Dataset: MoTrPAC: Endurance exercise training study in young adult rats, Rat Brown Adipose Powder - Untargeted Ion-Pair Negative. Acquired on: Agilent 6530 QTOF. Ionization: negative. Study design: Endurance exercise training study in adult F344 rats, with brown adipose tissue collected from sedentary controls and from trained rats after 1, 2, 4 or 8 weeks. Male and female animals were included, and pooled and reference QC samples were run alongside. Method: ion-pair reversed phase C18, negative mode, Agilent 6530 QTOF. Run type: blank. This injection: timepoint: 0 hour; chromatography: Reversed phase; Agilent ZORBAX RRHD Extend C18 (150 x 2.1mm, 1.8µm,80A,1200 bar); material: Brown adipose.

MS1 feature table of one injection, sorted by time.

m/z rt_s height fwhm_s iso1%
968.987 857 2.0e3 17 -
962.001 857 2.0e3 34 -
934.995 857 1.9e3 18 -
960.985 857 1.9e3 22 -
929.991 857 1.8e3 7 -
869.014 857 1.6e3 16 -
898.980 857 1.4e3 21 -
888.984 857 1.4e3 24 -
890.986 857 1.3e3 10 -
912.722 857 1.3e3 14 -
874.984 857 1.2e3 11 -
1116.995 858 3.6e3 21 -
1124.005 858 3.3e3 38 -
1098.007 858 3.2e3 31 -
1142.997 858 3.0e3 22 -
1074.001 858 3.0e3 31 79
1180.013 858 3.0e3 34 -
1030.005 858 3.0e3 28 -
280.148 858 2.9e3 40 -
1151.002 858 2.9e3 30 -
1054.012 858 2.7e3 16 -
1019.999 858 2.7e3 35 -
1192.014 858 2.6e3 32 -
1082.990 858 2.6e3 30 -
1186.028 858 2.5e3 9 -
1128.991 858 2.4e3 11 -
964.985 858 2.3e3 32 -
1004.984 858 2.2e3 13 -
911.993 858 1.9e3 25 -
908.990 858 1.5e3 34 -
395.131 858 1.4e3 22 -
869.239 858 1.3e3 14 -
1025.991 859 3.2e3 6 -
1124.994 859 3.1e3 29 89
1130.999 859 3.1e3 32 -
1094.009 859 3.0e3 38 -
1120.008 859 2.9e3 29 89
1040.004 859 2.8e3 36 -
1056.000 859 2.8e3 7 -
1178.018 859 2.7e3 29 -
